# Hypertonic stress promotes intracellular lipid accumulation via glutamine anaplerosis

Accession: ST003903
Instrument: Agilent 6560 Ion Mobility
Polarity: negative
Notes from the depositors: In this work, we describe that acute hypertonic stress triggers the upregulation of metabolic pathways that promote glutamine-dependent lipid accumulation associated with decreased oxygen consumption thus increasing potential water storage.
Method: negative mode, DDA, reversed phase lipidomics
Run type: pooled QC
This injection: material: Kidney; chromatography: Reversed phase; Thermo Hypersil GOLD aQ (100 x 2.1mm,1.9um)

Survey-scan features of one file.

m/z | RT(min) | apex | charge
387.202 | 9.58 | 4.4e3 | -
155.071 | 9.58 | 4.3e3 | -
489.272 | 9.58 | 4.3e3 | -
403.196 | 9.58 | 4.1e3 | -
373.186 | 9.58 | 4.1e3 | -
527.020 | 9.58 | 3.9e3 | -
345.155 | 9.58 | 3.7e3 | -
461.239 | 9.58 | 3.4e3 | -
563.024 | 9.58 | 3.4e3 | -
453.395 | 9.58 | 3.3e3 | -
917.539 | 9.59 | 6.5e3 | 1
553.482 | 9.59 | 5.9e3 | -
778.504 | 9.59 | 5.1e3 | -
901.543 | 9.59 | 4.7e3 | 1
762.508 | 9.59 | 4.5e3 | 1
593.514 | 9.59 | 4.4e3 | -
431.228 | 9.59 | 4.3e3 | -
185.082 | 9.59 | 4.3e3 | -
531.022 | 9.59 | 3.4e3 | -
445.243 | 9.59 | 3.3e3 | -
665.036 | 9.59 | 3.3e3 | -
113.061 | 9.60 | 1.0e4 | -
1270.761 | 9.60 | 8.2e3 | 1
1253.770 | 9.60 | 7.7e3 | 1
793.491 | 9.60 | 3.6e3 | -
231.087 | 9.60 | 3.5e3 | -
523.472 | 9.60 | 3.4e3 | -
541.026 | 9.60 | 3.3e3 | -
611.030 | 9.62 | 3.6e3 | -
687.038 | 9.62 | 3.5e3 | -
575.025 | 9.62 | 3.5e3 | -
707.038 | 9.63 | 3.5e3 | -
579.032 | 9.63 | 3.5e3 | -
673.041 | 9.63 | 3.4e3 | -
401.009 | 9.65 | 4.1e3 | -
615.029 | 9.65 | 3.4e3 | -
361.009 | 9.65 | 3.3e3 | -
351.010 | 9.70 | 3.5e3 | -
629.030 | 9.70 | 3.3e3 | -
437.020 | 9.72 | 4.1e3 | -
519.023 | 9.72 | 3.6e3 | -
389.009 | 9.72 | 3.6e3 | -
423.009 | 9.73 | 4.0e3 | -
165.041 | 9.75 | 7.3e3 | -
226.996 | 9.77 | 4.4e3 | -
286.994 | 9.77 | 3.7e3 | -
313.078 | 9.77 | 3.4e3 | -
808.536 | 9.78 | 4.1e3 | 1
792.492 | 9.80 | 6.2e3 | -
505.017 | 9.80 | 3.6e3 | -
647.026 | 9.82 | 3.5e3 | -
305.007 | 9.82 | 3.4e3 | -
754.502 | 9.84 | 4.9e3 | -
269.002 | 9.84 | 3.9e3 | -
192.990 | 9.84 | 3.7e3 | -
355.013 | 9.84 | 3.6e3 | -
304.998 | 9.84 | 3.4e3 | -
537.017 | 9.85 | 3.5e3 | -
381.009 | 9.85 | 3.3e3 | -
738.508 | 9.87 | 4.0e3 | 1
369.002 | 9.87 | 3.8e3 | -
401.004 | 9.87 | 3.7e3 | -
437.016 | 9.87 | 3.5e3 | -
281.003 | 9.87 | 3.4e3 | -
319.003 | 9.88 | 4.0e3 | -
439.012 | 9.88 | 3.4e3 | -
507.478 | 9.92 | 9.7e3 | 1
209.004 | 9.93 | 3.8e3 | -
144.992 | 9.97 | 5.7e3 | -
173.045 | 9.97 | 4.0e3 | -
433.014 | 9.98 | 3.5e3 | -
176.998 | 10.00 | 3.7e3 | -
820.569 | 10.02 | 6.3e3 | 1
818.542 | 10.09 | 3.6e3 | 1
291.004 | 10.12 | 4.0e3 | -
547.023 | 10.12 | 3.5e3 | -
862.581 | 10.13 | 1.0e4 | 1
817.503 | 10.13 | 7.4e3 | -
269.000 | 10.15 | 3.5e3 | -
365.009 | 10.15 | 3.4e3 | -
846.585 | 10.17 | 6.6e3 | 1
236.997 | 10.17 | 4.4e3 | -
226.997 | 10.17 | 4.2e3 | -
754.504 | 10.17 | 4.2e3 | 1
774.529 | 10.17 | 3.8e3 | -
818.507 | 10.18 | 3.9e3 | -
437.021 | 10.18 | 3.7e3 | -
307.003 | 10.20 | 3.7e3 | -
345.011 | 10.20 | 3.5e3 | -
844.571 | 10.23 | 4.5e3 | 1
465.014 | 10.23 | 4.5e3 | -
308.999 | 10.23 | 4.2e3 | -
204.993 | 10.23 | 3.8e3 | -
321.010 | 10.23 | 3.4e3 | -
259.001 | 10.24 | 5.0e3 | -
879.503 | 10.24 | 5.0e3 | 1
391.004 | 10.28 | 4.1e3 | -
345.003 | 10.28 | 3.5e3 | -
257.003 | 10.29 | 4.7e3 | -
867.518 | 10.29 | 4.2e3 | -
547.020 | 10.29 | 3.8e3 | -
283.000 | 10.29 | 3.5e3 | -
319.004 | 10.31 | 4.7e3 | -
435.013 | 10.31 | 3.8e3 | -
383.011 | 10.31 | 3.8e3 | -
180.990 | 10.31 | 3.3e3 | -
301.006 | 10.33 | 3.4e3 | -
1191.770 | 10.34 | 7.2e3 | 1
401.010 | 10.34 | 3.7e3 | -
789.545 | 10.34 | 3.4e3 | -
915.598 | 10.36 | 8.9e3 | 1
843.520 | 10.36 | 4.8e3 | -
519.020 | 10.36 | 3.6e3 | -
286.998 | 10.36 | 3.6e3 | -
445.015 | 10.36 | 3.5e3 | -
561.028 | 10.36 | 3.5e3 | -
274.996 | 10.36 | 3.3e3 | -
162.982 | 10.39 | 3.7e3 | -
241.009 | 10.39 | 3.6e3 | -
415.015 | 10.39 | 3.6e3 | -
367.002 | 10.39 | 3.4e3 | -
455.015 | 10.41 | 3.8e3 | -
379.006 | 10.41 | 3.7e3 | -
487.020 | 10.41 | 3.5e3 | -
321.013 | 10.41 | 3.5e3 | -
341.005 | 10.42 | 5.4e3 | -
373.010 | 10.44 | 4.7e3 | -
323.010 | 10.44 | 4.3e3 | -
281.000 | 10.44 | 3.5e3 | -
437.017 | 10.44 | 3.4e3 | -
469.021 | 10.44 | 3.4e3 | -
443.014 | 10.44 | 3.4e3 | -
421.011 | 10.46 | 3.9e3 | -
465.018 | 10.46 | 3.9e3 | -
413.013 | 10.46 | 3.4e3 | -
285.000 | 10.47 | 4.3e3 | -
254.989 | 10.47 | 3.9e3 | -
721.484 | 10.49 | 5.1e3 | -
405.015 | 10.49 | 3.9e3 | -
413.010 | 10.49 | 3.7e3 | -
905.518 | 10.51 | 1.0e4 | 1
720.481 | 10.53 | 9.9e3 | -
363.010 | 10.55 | 3.9e3 | -
545.021 | 10.55 | 3.6e3 | -
762.510 | 10.55 | 3.6e3 | 1
319.006 | 10.55 | 3.6e3 | -
481.021 | 10.55 | 3.5e3 | -
363.327 | 10.57 | 5.8e3 | -
276.994 | 10.57 | 3.7e3 | -
325.001 | 10.57 | 3.4e3 | -
264.991 | 10.59 | 3.6e3 | -
226.997 | 10.60 | 4.6e3 | -
754.504 | 10.60 | 3.4e3 | -
805.488 | 10.62 | 4.3e3 | -
678.471 | 10.63 | 4.8e3 | 1
401.009 | 10.63 | 3.8e3 | -
281.002 | 10.63 | 3.8e3 | -
399.011 | 10.63 | 3.6e3 | -
611.031 | 10.63 | 3.4e3 | -
734.481 | 10.68 | 5.7e3 | 1
738.508 | 10.69 | 4.0e3 | -
731.488 | 10.69 | 3.7e3 | -
565.406 | 10.69 | 3.5e3 | -
564.403 | 10.74 | 9.5e3 | -
650.403 | 10.74 | 5.6e3 | 1
845.586 | 10.74 | 5.1e3 | -
680.414 | 10.74 | 4.2e3 | -
917.538 | 10.74 | 4.1e3 | -
383.011 | 10.74 | 3.4e3 | -
822.581 | 10.74 | 3.4e3 | -
319.002 | 10.76 | 4.0e3 | -
433.010 | 10.76 | 3.8e3 | -
286.995 | 10.76 | 3.7e3 | -
358.996 | 10.76 | 3.3e3 | -
385.013 | 10.80 | 3.4e3 | -
313.007 | 10.82 | 3.6e3 | -
204.991 | 10.84 | 4.5e3 | -
351.007 | 10.84 | 4.2e3 | -
353.006 | 10.84 | 3.6e3 | -
301.006 | 10.86 | 3.7e3 | -
339.007 | 10.86 | 3.6e3 | -
765.049 | 10.86 | 3.5e3 | -
369.002 | 10.87 | 3.9e3 | -
465.014 | 10.87 | 3.7e3 | -
286.995 | 10.87 | 3.6e3 | -
313.078 | 10.89 | 7.8e3 | -
927.537 | 10.89 | 6.2e3 | -
455.017 | 10.89 | 4.3e3 | -
577.028 | 10.89 | 3.8e3 | -
441.007 | 10.89 | 3.6e3 | -
495.022 | 10.89 | 3.4e3 | -
898.560 | 10.90 | 7.1e3 | -
165.041 | 10.92 | 4.5e3 | -
194.989 | 10.92 | 4.0e3 | -
437.014 | 10.92 | 3.4e3 | -
291.006 | 10.92 | 5.5e3 | -
433.018 | 10.92 | 3.6e3 | -
754.503 | 10.94 | 5.4e3 | 1
901.543 | 10.94 | 4.1e3 | -
289.009 | 10.94 | 3.8e3 | -
417.011 | 10.94 | 3.5e3 | -
429.016 | 10.95 | 3.6e3 | -
1173.760 | 10.97 | 5.8e3 | 1
515.016 | 10.97 | 3.4e3 | -
405.013 | 10.98 | 3.4e3 | -
761.534 | 10.98 | 3.4e3 | -
679.532 | 10.99 | 3.9e3 | 1
299.000 | 10.99 | 3.3e3 | -
349.010 | 11.00 | 3.7e3 | -
333.010 | 11.00 | 3.7e3 | -
465.018 | 11.00 | 3.7e3 | -
810.514 | 11.00 | 3.5e3 | 1
680.415 | 11.01 | 7.7e3 | 1
650.404 | 11.01 | 7.3e3 | -
359.000 | 11.01 | 3.7e3 | -
309.000 | 11.01 | 3.5e3 | -
373.009 | 11.01 | 3.4e3 | -
545.027 | 11.01 | 3.4e3 | -
497.019 | 11.02 | 3.6e3 | -
537.488 | 11.12 | 1.0e4 | 1
139.007 | 11.12 | 7.0e3 | -
691.586 | 11.12 | 5.4e3 | -
285.207 | 11.12 | 3.9e3 | -
595.528 | 11.13 | 7.5e3 | 1
512.396 | 11.13 | 6.5e3 | -
609.545 | 11.13 | 6.0e3 | -
709.595 | 11.13 | 5.0e3 | 1
621.545 | 11.13 | 4.8e3 | -
543.437 | 11.13 | 4.4e3 | -
695.584 | 11.13 | 4.2e3 | -
870.586 | 11.13 | 3.8e3 | -
552.507 | 11.13 | 3.8e3 | -
523.473 | 11.13 | 3.7e3 | -
415.232 | 11.13 | 3.6e3 | -
579.533 | 11.13 | 3.5e3 | -
453.397 | 11.13 | 3.3e3 | -
864.596 | 11.14 | 9.6e3 | 1
1211.753 | 11.14 | 7.8e3 | 1
651.553 | 11.14 | 7.6e3 | 1
593.510 | 11.14 | 5.4e3 | -
581.512 | 11.14 | 4.9e3 | -
553.483 | 11.14 | 4.6e3 | -
753.624 | 11.14 | 4.2e3 | -
459.227 | 11.14 | 4.1e3 | -
511.398 | 11.14 | 4.0e3 | -
872.602 | 11.14 | 3.6e3 | -
577.519 | 11.14 | 3.6e3 | -
677.568 | 11.14 | 3.6e3 | -
425.362 | 11.14 | 3.4e3 | -
692.464 | 11.15 | 8.7e3 | -
607.564 | 11.15 | 8.0e3 | 1
538.394 | 11.15 | 7.3e3 | 1
693.598 | 11.15 | 5.9e3 | -
1221.781 | 11.15 | 5.7e3 | 1
1173.760 | 11.15 | 5.4e3 | -
489.272 | 11.15 | 4.9e3 | -
145.050 | 11.15 | 4.8e3 | -
751.621 | 11.15 | 4.1e3 | -
830.481 | 11.15 | 4.0e3 | -
665.565 | 11.15 | 3.9e3 | -
539.467 | 11.15 | 3.8e3 | -
765.622 | 11.15 | 3.7e3 | -
823.664 | 11.15 | 3.7e3 | -
779.673 | 11.15 | 3.6e3 | -
215.092 | 11.15 | 3.6e3 | -
495.441 | 11.15 | 3.5e3 | -
259.119 | 11.15 | 3.5e3 | -
878.575 | 11.15 | 3.4e3 | -
666.511 | 11.15 | 3.3e3 | -
869.522 | 11.16 | 1.0e4 | 1
245.103 | 11.16 | 6.2e3 | -
609.494 | 11.16 | 5.5e3 | -
737.625 | 11.16 | 4.6e3 | 1
199.006 | 11.16 | 4.6e3 | -
721.619 | 11.16 | 4.4e3 | -
185.082 | 11.16 | 4.3e3 | -
778.505 | 11.16 | 3.9e3 | -
793.654 | 11.16 | 3.9e3 | 1
712.508 | 11.16 | 3.7e3 | -
808.544 | 11.17 | 9.8e3 | -
793.502 | 11.17 | 9.1e3 | -
780.519 | 11.17 | 8.8e3 | -
901.549 | 11.17 | 5.6e3 | 1
756.517 | 11.17 | 5.5e3 | -
533.355 | 11.17 | 5.0e3 | -
793.554 | 11.17 | 4.7e3 | -
805.485 | 11.17 | 4.7e3 | -
613.319 | 11.17 | 4.3e3 | -
265.148 | 11.17 | 4.1e3 | -
684.460 | 11.17 | 3.9e3 | -
935.550 | 11.17 | 3.7e3 | -
431.227 | 11.17 | 3.6e3 | -
653.565 | 11.17 | 3.5e3 | -
505.258 | 11.17 | 3.5e3 | -
355.284 | 11.17 | 3.5e3 | -
547.309 | 11.17 | 3.4e3 | -
807.522 | 11.18 | 8.6e3 | -
806.531 | 11.18 | 8.3e3 | -
813.489 | 11.18 | 7.5e3 | 1
693.470 | 11.18 | 5.3e3 | -
231.087 | 11.18 | 5.2e3 | -
893.539 | 11.18 | 4.5e3 | -
714.509 | 11.18 | 4.2e3 | -
297.153 | 11.18 | 4.2e3 | -
702.508 | 11.18 | 3.4e3 | -
681.602 | 11.18 | 3.3e3 | -
740.519 | 11.19 | 9.5e3 | 1
421.189 | 11.19 | 7.7e3 | -
790.536 | 11.19 | 7.3e3 | 1
789.534 | 11.19 | 6.8e3 | -
511.325 | 11.19 | 5.5e3 | -
273.134 | 11.19 | 3.4e3 | -
768.554 | 11.20 | 8.0e3 | -
903.562 | 11.20 | 6.7e3 | -
810.553 | 11.20 | 6.2e3 | -
111.045 | 11.20 | 4.3e3 | -
561.231 | 11.20 | 3.9e3 | -
742.532 | 11.20 | 3.9e3 | -
403.197 | 11.20 | 3.9e3 | -
677.562 | 11.20 | 3.6e3 | -
345.156 | 11.20 | 3.6e3 | -
625.340 | 11.20 | 3.4e3 | -
839.504 | 11.20 | 3.4e3 | -
311.169 | 11.21 | 1.0e4 | -
777.548 | 11.21 | 9.7e3 | 1
794.532 | 11.21 | 6.6e3 | -
721.631 | 11.21 | 6.1e3 | -
563.233 | 11.21 | 4.6e3 | -
807.661 | 11.21 | 3.6e3 | -
723.611 | 11.21 | 3.5e3 | -
185.028 | 11.22 | 1.0e4 | -
781.511 | 11.22 | 8.0e3 | -
792.550 | 11.22 | 5.8e3 | -
828.573 | 11.22 | 3.8e3 | -
933.542 | 11.22 | 3.8e3 | -
885.541 | 11.22 | 3.7e3 | -
744.553 | 11.22 | 3.5e3 | -
788.535 | 11.23 | 1.0e4 | -
871.548 | 11.23 | 1.0e4 | 1
809.543 | 11.23 | 7.7e3 | -
504.354 | 11.23 | 6.7e3 | -
868.543 | 11.23 | 5.7e3 | -
679.580 | 11.23 | 5.6e3 | -
637.558 | 11.23 | 5.3e3 | -
665.559 | 11.23 | 5.3e3 | -
155.071 | 11.23 | 4.7e3 | -
653.556 | 11.23 | 4.1e3 | -
754.506 | 11.23 | 3.9e3 | -
387.201 | 11.23 | 3.6e3 | -
481.427 | 11.23 | 3.5e3 | -
777.660 | 11.23 | 3.5e3 | -
551.466 | 11.23 | 3.4e3 | -
273.098 | 11.24 | 3.5e3 | -
734.483 | 11.26 | 8.4e3 | 1
479.353 | 11.26 | 6.1e3 | -
474.286 | 11.26 | 5.8e3 | -
127.040 | 11.26 | 4.7e3 | -
735.612 | 11.26 | 4.3e3 | -
751.631 | 11.26 | 4.0e3 | -
918.548 | 11.26 | 5.7e3 | 1
565.519 | 11.26 | 4.9e3 | -
900.576 | 11.26 | 4.5e3 | -
649.576 | 11.26 | 3.5e3 | -
551.503 | 11.28 | 8.4e3 | -
693.553 | 11.28 | 5.0e3 | 1
605.551 | 11.28 | 4.3e3 | -
853.567 | 11.28 | 3.8e3 | -
129.019 | 11.30 | 7.3e3 | -
664.419 | 11.31 | 4.3e3 | 1
694.431 | 11.31 | 3.4e3 | -
786.515 | 11.34 | 6.6e3 | -
692.452 | 11.34 | 3.4e3 | -
1450.065 | 11.35 | 4.2e3 | -
813.538 | 11.36 | 6.3e3 | 1
1475.070 | 11.38 | 5.8e3 | 1
1449.062 | 11.38 | 4.8e3 | -
867.539 | 11.39 | 9.2e3 | -
685.529 | 11.39 | 6.5e3 | 1
660.460 | 11.40 | 7.7e3 | 1
806.503 | 11.43 | 4.3e3 | -
757.503 | 11.45 | 5.0e3 | -
816.504 | 11.46 | 6.5e3 | 1
804.521 | 11.46 | 4.0e3 | -
1452.030 | 11.46 | 3.6e3 | 1
739.501 | 11.46 | 3.4e3 | -
561.028 | 11.46 | 3.4e3 | -
688.489 | 11.47 | 9.0e3 | 1
623.561 | 11.47 | 4.9e3 | -
1561.038 | 11.49 | 3.7e3 | 1
925.506 | 11.49 | 3.6e3 | 1
1478.044 | 11.50 | 6.8e3 | 1
696.542 | 11.50 | 3.5e3 | -
1554.076 | 11.51 | 3.5e3 | -
1587.048 | 11.52 | 7.2e3 | 1
519.023 | 11.52 | 3.5e3 | -
842.520 | 11.53 | 9.1e3 | 1
1504.058 | 11.53 | 8.7e3 | 1
714.506 | 11.53 | 8.4e3 | 1
1555.078 | 11.56 | 3.5e3 | 1
791.521 | 11.57 | 4.1e3 | -
